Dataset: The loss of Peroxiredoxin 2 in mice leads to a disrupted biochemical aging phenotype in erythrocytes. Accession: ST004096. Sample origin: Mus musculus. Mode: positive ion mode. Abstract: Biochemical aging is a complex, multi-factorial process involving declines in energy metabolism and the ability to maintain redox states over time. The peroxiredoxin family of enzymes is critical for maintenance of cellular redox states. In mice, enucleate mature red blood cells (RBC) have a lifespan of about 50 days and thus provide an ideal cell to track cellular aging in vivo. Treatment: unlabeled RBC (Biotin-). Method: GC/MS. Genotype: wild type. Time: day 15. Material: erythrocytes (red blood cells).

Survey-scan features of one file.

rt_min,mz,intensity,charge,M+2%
4.09,205.2,1.9e5,-,-
4.09,57.1,1.9e5,-,-
4.09,87.0,1.8e5,-,-
4.09,159.1,1.8e5,-,-
4.09,120.1,1.6e5,-,-
4.09,143.6,1.6e5,-,-
4.09,104.1,1.6e5,-,-
4.09,121.0,1.5e5,-,-
4.09,56.1,1.4e5,-,-
4.09,130.1,1.3e5,-,-
4.09,84.0,1.2e5,-,-
4.09,196.1,1.2e5,-,-
4.09,144.1,1.2e5,-,-
4.09,190.2,1.1e5,-,-
4.09,193.1,1.1e5,-,-
4.09,250.2,1.1e5,-,-
4.09,142.3,9.7e4,-,-
4.09,118.0,9.6e4,-,-
4.09,136.2,9.5e4,-,-
4.09,171.1,8.8e4,-,-
4.09,155.2,8.3e4,-,-
4.09,246.2,8.1e4,-,-
4.09,258.2,8.0e4,-,-
4.09,107.1,7.3e4,-,-
4.09,194.2,7.1e4,-,-
4.09,171.9,1.3e5,-,-
4.09,65.9,1.0e5,-,-
4.09,52.2,7.4e4,-,-
4.09,156.2,7.2e4,-,-
4.10,67.3,6.5e4,-,-
4.10,66.2,1.0e5,-,-
4.11,169.8,8.8e4,-,-
4.12,102.1,9.8e4,-,-
4.12,125.3,6.5e4,-,-
4.13,281.3,1.2e5,-,-
4.14,66.2,1.2e5,-,-
4.16,295.1,2.9e5,1,-
4.16,193.1,1.2e5,-,-
4.16,206.3,2.2e5,-,-
4.16,191.1,1.6e5,-,-
